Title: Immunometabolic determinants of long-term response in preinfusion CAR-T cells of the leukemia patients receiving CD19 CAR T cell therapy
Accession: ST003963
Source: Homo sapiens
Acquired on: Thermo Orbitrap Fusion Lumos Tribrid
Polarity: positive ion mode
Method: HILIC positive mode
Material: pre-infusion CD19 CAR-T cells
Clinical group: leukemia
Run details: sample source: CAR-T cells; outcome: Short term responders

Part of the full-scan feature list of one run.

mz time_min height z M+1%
116.0818 5.96 9.4e4 - -
208.9344 5.97 1.8e5 - -
98.0712 5.98 3.2e5 - -
503.9084 5.98 1.4e5 - -
191.0850 5.98 1.0e5 - -
119.0685 5.99 8.2e5 - -
105.0608 5.99 2.1e5 - -
186.9525 5.99 9.7e4 - -
122.0963 6.00 6.9e5 - -
89.0345 6.02 2.5e5 - -
132.0524 6.03 9.0e5 - -
115.0865 6.04 7.7e5 - -
395.1958 6.04 3.8e5 - -
103.0497 6.04 2.3e5 - -
151.0664 6.04 1.0e5 - -
98.0712 6.05 3.7e5 - -
188.0707 6.05 1.9e5 - -
106.0731 6.05 1.3e5 - -
247.0939 6.05 1.2e5 - -
271.0092 6.05 9.8e4 - -
101.0709 6.06 7.5e5 - -
145.0842 6.06 3.7e5 - -
393.1010 6.06 3.5e5 1 29
205.0970 6.06 1.7e5 - -
285.0260 6.06 1.7e5 - -
457.0767 6.06 1.7e5 - -
91.0542 6.06 1.6e5 - -
457.1614 6.06 1.4e5 - -
400.1214 6.06 1.3e5 - -
358.0310 6.06 1.2e5 - -
103.0542 6.06 1.2e5 - -
521.2241 6.06 1.0e5 - -
83.0603 6.07 6.5e5 - -
92.0575 6.07 5.8e5 - -
189.0717 6.07 3.6e5 - -
422.1956 6.07 2.4e5 1 20
120.0763 6.07 2.3e5 - -
537.2015 6.07 2.2e5 - -
351.0154 6.07 1.9e5 - -
587.1821 6.07 1.1e5 - -
371.1190 6.08 7.1e5 1 19
411.0739 6.08 4.7e5 1 22
283.0305 6.08 4.4e5 - -
389.0919 6.08 4.1e5 - -
333.0794 6.08 2.9e5 - -
225.2163 6.08 2.1e5 - -
391.0875 6.08 1.6e5 - -
581.1653 6.08 1.5e5 - -
431.1644 6.08 1.4e5 - -
158.1176 6.08 1.3e5 - -
245.0669 6.08 1.0e5 - -
199.9992 6.08 9.9e4 - -
128.0705 6.08 9.0e4 - -
130.0498 6.08 8.6e4 - -
120.0808 6.09 9.0e5 - -
167.0820 6.09 8.8e5 - -
108.0524 6.09 7.6e5 1 8
122.0811 6.09 6.9e5 - -
399.1179 6.09 6.4e5 - -
168.0863 6.09 5.2e5 - -
121.0790 6.09 4.1e5 - -
228.0198 6.09 3.3e5 - -
169.0965 6.09 3.2e5 - -
265.0578 6.09 3.0e5 - -
337.1427 6.09 3.0e5 - -
336.0492 6.09 2.7e5 - -
408.1799 6.09 2.7e5 - -
191.0897 6.09 1.8e5 - -
310.9790 6.09 1.6e5 - -
249.0803 6.09 1.5e5 - -
330.0981 6.09 1.3e5 - -
133.0558 6.09 9.7e4 - -
506.2164 6.09 9.1e4 - -
149.0789 6.09 8.9e4 - -
167.0831 6.10 8.1e5 - -
121.0788 6.10 2.8e5 - -
528.1984 6.10 1.5e5 - -
121.1006 6.10 8.7e4 - -
430.1617 6.11 5.9e5 - -
287.0398 6.11 2.8e5 - -
94.0732 6.11 1.5e5 - -
269.0122 6.12 3.0e5 - -
158.0125 6.12 2.6e5 - -
178.2832 6.12 2.0e5 - -
168.1597 6.12 1.7e5 - -
231.0842 6.12 1.2e5 - -
484.0955 6.12 9.9e4 - -
171.1126 6.12 9.5e4 - -
130.0862 6.12 8.9e4 - -
107.0603 6.12 8.4e4 - -
132.1018 6.14 9.8e5 1 8
306.0811 6.14 8.8e5 1 13
131.1178 6.14 8.8e5 - -
115.0865 6.14 7.9e5 1 10
181.0285 6.14 7.5e5 - -
105.0658 6.14 5.3e5 - -
97.0760 6.14 4.8e5 - -
166.1569 6.14 4.2e5 - -
195.1227 6.14 3.3e5 - -
80.1309 6.14 3.0e5 - -
293.0567 6.14 2.7e5 - -
481.1207 6.14 2.4e5 - -
210.9931 6.14 2.2e5 - -
363.0899 6.14 2.2e5 - -
157.9746 6.14 2.1e5 - -
200.0231 6.14 2.0e5 - -
121.1575 6.14 1.9e5 - -
229.0039 6.14 1.8e5 - -
296.0314 6.14 1.7e5 - -
165.0511 6.14 1.7e5 - -
154.0443 6.14 1.7e5 - -
310.1682 6.14 1.5e5 - -
350.9713 6.14 1.2e5 - -
121.1010 6.14 1.2e5 - -
310.1144 6.14 1.1e5 - -
141.9833 6.14 1.0e5 - -
84.0444 6.14 9.8e4 - -
137.0709 6.14 9.7e4 - -
210.0503 6.14 8.7e4 - -
326.9710 6.14 8.5e4 - -
475.1036 6.14 8.5e4 - -
87.0552 6.15 5.4e5 - -
252.0197 6.15 5.1e5 - -
284.0990 6.15 4.9e5 - -
176.0918 6.15 3.2e5 - -
139.9878 6.15 2.7e5 - -
111.0552 6.15 2.4e5 - -
139.0501 6.15 2.3e5 - -
180.9785 6.15 1.8e5 - -
142.9481 6.15 1.3e5 - -
165.9911 6.15 9.1e4 - -
159.9700 6.15 8.6e4 - -
98.0712 6.16 5.8e5 - -
86.0964 6.16 2.4e5 - -
538.1637 6.16 2.1e5 - -
537.8787 6.16 1.3e5 - -
167.0486 6.18 5.3e5 - -
211.0123 6.18 2.4e5 - -
189.0305 6.18 2.1e5 - -
187.1442 6.18 1.9e5 - -
167.1695 6.18 1.0e5 - -
106.0724 6.18 8.8e4 - -
122.0964 6.19 8.8e5 - -
189.1450 6.19 7.6e5 1 8
83.0603 6.19 7.5e5 1 10
97.0759 6.19 5.4e5 - -
129.1022 6.19 4.3e5 - -
125.1073 6.19 3.8e5 - -
176.1394 6.19 3.5e5 - -
332.0953 6.19 1.8e5 - -
167.1712 6.19 1.2e5 - -
169.1670 6.19 1.1e5 - -
202.0887 6.19 1.1e5 - -
131.1178 6.20 9.3e5 - -
104.0706 6.20 2.9e5 - -
130.1590 6.21 9.9e5 - -
87.0916 6.21 4.6e5 - -
162.9070 6.21 2.8e5 - -
152.0567 6.22 4.1e5 - -
211.1269 6.22 2.9e5 - -
328.0630 6.22 1.7e5 - -
333.9729 6.22 1.4e5 - -
164.1281 6.22 1.3e5 - -
352.3210 6.22 8.7e4 - -
87.0553 6.23 3.9e5 - -
81.0447 6.23 3.0e5 - -
218.1387 6.25 7.8e5 1 10
98.0712 6.25 5.4e5 - -
80.9478 6.25 4.0e5 - -
107.9668 6.25 3.5e5 - -
133.9823 6.25 2.0e5 - -
164.9300 6.25 1.5e5 - -
82.9448 6.25 1.3e5 - -
262.9815 6.25 1.2e5 - -
244.9540 6.26 1.8e5 - -
302.9397 6.26 1.5e5 - -
154.1339 6.26 1.2e5 - -
128.9535 6.26 9.7e4 - -
186.9954 6.27 9.3e5 - -
268.9984 6.27 4.3e5 - -
176.0658 6.27 1.5e5 - -
271.9730 6.27 9.2e4 - -
133.9824 6.28 4.4e5 - -
271.0080 6.29 1.8e5 - -
248.9605 6.29 1.5e5 - -
331.9410 6.29 1.2e5 - -
144.1020 6.29 1.0e5 - -
273.9825 6.30 3.9e5 - -
246.9635 6.30 3.7e5 - -
252.0005 6.30 2.1e5 - -
299.9983 6.30 1.7e5 - -
224.9816 6.30 1.5e5 - -
370.9943 6.30 1.1e5 - -
278.0161 6.30 1.1e5 - -
521.0357 6.31 5.0e5 1 12
499.0540 6.31 4.2e5 1 15
88.0505 6.31 3.9e5 - -
412.9790 6.31 2.3e5 - -
328.9228 6.31 1.9e5 - -
439.9980 6.31 1.6e5 - -
126.1026 6.31 9.4e4 - -
665.0689 6.31 9.4e4 - -
332.0323 6.31 8.8e4 - -
275.1102 6.31 8.7e4 - -
376.0892 6.32 3.8e5 - -
100.0756 6.32 2.4e5 - -
477.0720 6.32 1.7e5 - -
354.1074 6.32 1.6e5 - -
182.9969 6.32 1.5e5 - -
349.0124 6.32 1.5e5 - -
564.0863 6.32 1.2e5 - -
288.9302 6.32 1.1e5 - -
687.0508 6.32 1.1e5 - -
139.1229 6.32 1.0e5 - -
542.1046 6.32 9.9e4 - -
308.9639 6.32 9.8e4 - -
178.1227 6.32 9.0e4 - -
310.0506 6.32 8.8e4 - -
158.1539 6.33 1.5e5 - -
166.0166 6.33 1.3e5 - -
305.0845 6.33 1.2e5 - -
266.1728 6.33 1.1e5 - -
399.0746 6.33 9.3e4 - -
89.0709 6.33 8.7e4 - -
111.0164 6.33 8.7e4 - -
289.0715 6.33 8.6e4 - -
529.0803 6.34 2.7e5 - -
551.0622 6.34 2.3e5 - -
507.0982 6.34 1.1e5 - -
83.0603 6.34 7.5e5 - -
124.0757 6.34 1.6e5 - -
178.2860 6.34 1.0e5 - -
131.1178 6.35 7.6e5 - -
86.0964 6.35 3.5e5 - -
152.0707 6.35 3.3e5 - -
110.0600 6.35 2.0e5 - -
344.1136 6.35 8.8e4 - -
97.0760 6.36 4.9e5 - -
210.0737 6.36 4.0e5 - -
288.0875 6.36 2.8e5 - -
348.1238 6.36 1.7e5 - -
218.0278 6.36 1.3e5 - -
251.9697 6.36 1.2e5 - -
255.0079 6.36 1.2e5 - -
366.0086 6.36 1.1e5 - -
145.1084 6.36 1.0e5 - -
318.9566 6.36 9.5e4 - -
97.0647 6.36 9.3e4 - -
288.2534 6.36 9.2e4 - -
199.0535 6.36 8.4e4 - -
100.0869 6.37 6.9e5 - -
122.0713 6.37 6.2e5 - -
145.0972 6.37 2.6e5 - -
144.0478 6.37 2.3e5 - -
429.0680 6.37 2.1e5 - -
264.1595 6.37 1.9e5 - -
220.1809 6.37 1.6e5 - -
567.1510 6.37 1.2e5 - -
224.0950 6.37 1.0e5 - -
415.0732 6.38 8.7e5 - -
430.1616 6.38 7.3e5 1 23
98.0712 6.38 7.1e5 - -
384.1337 6.38 6.4e5 - -
106.0862 6.38 5.5e5 - -
205.0682 6.38 4.5e5 - -
196.0459 6.38 4.1e5 - -
559.1065 6.38 4.1e5 - -
276.9898 6.38 3.8e5 - -
386.1241 6.38 3.5e5 - -
581.0883 6.38 2.9e5 - -
589.1328 6.38 1.9e5 - -
370.1059 6.38 1.8e5 - -
457.1613 6.38 1.7e5 - -
486.0561 6.38 1.7e5 - -
316.0825 6.38 1.7e5 - -
443.0053 6.38 1.5e5 - -
473.0316 6.38 1.5e5 - -
329.1572 6.38 1.5e5 - -
414.1350 6.38 1.5e5 - -
537.1247 6.38 1.4e5 - -
501.1986 6.38 1.4e5 - -
602.1574 6.38 1.3e5 - -
308.0427 6.38 1.3e5 - -
315.0873 6.38 1.3e5 - -
456.0869 6.38 1.2e5 - -
340.0788 6.38 1.2e5 - -
379.1283 6.38 1.1e5 - -
213.0231 6.38 1.1e5 - -
392.0879 6.38 1.1e5 - -
611.1146 6.38 9.3e4 - -
414.0699 6.38 9.0e4 - -
274.2741 6.38 8.8e4 - -
124.0869 6.38 8.8e4 - -
317.0083 6.38 8.7e4 - -
406.1157 6.39 9.4e5 1 9
428.0976 6.39 8.6e5 1 10
398.0712 6.39 6.5e5 - -
140.1182 6.39 5.6e5 - -
282.0268 6.39 2.3e5 - -
304.0089 6.39 2.2e5 - -
572.1309 6.39 1.5e5 - -
594.1131 6.39 1.4e5 - -
470.0242 6.39 1.3e5 - -
178.2833 6.39 1.3e5 - -
186.1602 6.39 1.3e5 - -
362.0608 6.39 1.3e5 - -
278.9868 6.39 1.3e5 - -
373.1117 6.39 1.1e5 - -
112.0617 6.40 2.6e5 - -
173.0784 6.40 1.0e5 - -
176.0659 6.40 9.2e4 - -
80.0494 6.41 1.9e5 - -
153.1135 6.41 2.3e5 - -
246.9636 6.41 1.3e5 - -
456.0301 6.41 8.4e4 - -
301.0344 6.42 2.6e5 - -
351.0015 6.42 1.1e5 - -
214.0451 6.43 9.2e5 - -
232.0558 6.43 8.8e5 1 10
115.0865 6.43 6.7e5 - -
98.0712 6.43 5.2e5 - -
128.9535 6.43 1.2e5 - -
224.1986 6.43 1.1e5 - -
274.0662 6.43 9.3e4 - -
100.0869 6.44 6.5e5 - -
262.9816 6.44 2.3e5 - -
344.9847 6.44 1.1e5 - -
244.9541 6.44 8.6e4 - -
217.1047 6.45 3.3e5 1 13
314.0588 6.45 2.5e5 - -
272.0038 6.45 8.4e4 - -
280.9543 6.47 1.3e5 - -
115.0865 6.48 6.7e5 - -
268.0324 6.48 1.8e5 - -
295.0515 6.48 1.5e5 - -
374.9919 6.48 8.4e4 - -
317.0334 6.49 3.7e5 - -
441.1221 6.49 3.3e5 - -
290.0144 6.49 3.1e5 - -
419.1403 6.49 2.5e5 - -
331.9810 6.49 1.4e5 - -
292.0115 6.49 9.3e4 - -
499.0804 6.49 9.1e4 - -
347.9729 6.49 9.0e4 - -
273.0355 6.49 8.8e4 - -
170.0811 6.49 9.4e5 1 10
140.0018 6.49 8.2e5 1 4
157.9746 6.49 2.1e5 - -
180.9785 6.49 2.0e5 - -
194.1176 6.49 1.8e5 - -
267.0653 6.49 8.7e4 - -
199.0012 6.50 9.7e5 1 7
131.1178 6.50 7.9e5 - -
181.0285 6.50 6.1e5 1 7
167.0484 6.50 2.5e5 - -
158.0124 6.50 2.4e5 - -
139.9878 6.50 2.1e5 - -
200.0231 6.50 1.6e5 - -
165.0509 6.50 1.6e5 - -
248.0297 6.51 4.1e5 - -
235.0052 6.51 2.3e5 - -
182.9970 6.51 1.6e5 - -
96.9217 6.51 1.5e5 - -
84.9112 6.51 1.5e5 - -
330.0326 6.51 1.2e5 - -
204.9787 6.51 1.0e5 - -
230.0189 6.51 9.0e4 - -
348.9802 6.51 8.9e4 - -
213.0231 6.52 3.7e5 - -
284.9724 6.52 2.0e5 - -
250.9791 6.53 5.1e5 - -
202.9692 6.53 4.5e5 - -
120.9662 6.53 2.3e5 - -
346.0066 6.53 1.8e5 - -
220.9527 6.53 1.6e5 - -
205.0042 6.53 1.0e5 - -
264.0036 6.54 7.3e5 1 7
348.9560 6.54 2.4e5 - -
292.8759 6.54 1.8e5 - -
376.9310 6.54 1.5e5 - -
302.9445 6.54 1.5e5 - -
394.9046 6.54 1.4e5 - -
357.1308 6.54 1.1e5 - -
189.0524 6.54 1.0e5 - -
375.0984 6.55 7.4e5 1 16
198.9708 6.55 5.3e5 - -
446.1356 6.55 4.9e5 1 23
398.9233 6.55 4.6e5 - -
268.9511 6.55 3.0e5 - -
496.9005 6.55 2.8e5 - -
243.0015 6.55 2.0e5 - -
400.9214 6.55 1.2e5 - -
498.8987 6.55 1.1e5 - -
401.1571 6.55 9.7e4 - -
245.9931 6.55 9.0e4 - -
473.1351 6.55 8.8e4 - -
488.8317 6.55 8.8e4 - -
364.9299 6.56 6.4e5 - -
392.9064 6.56 4.9e5 - -
361.9806 6.56 4.5e5 1 13
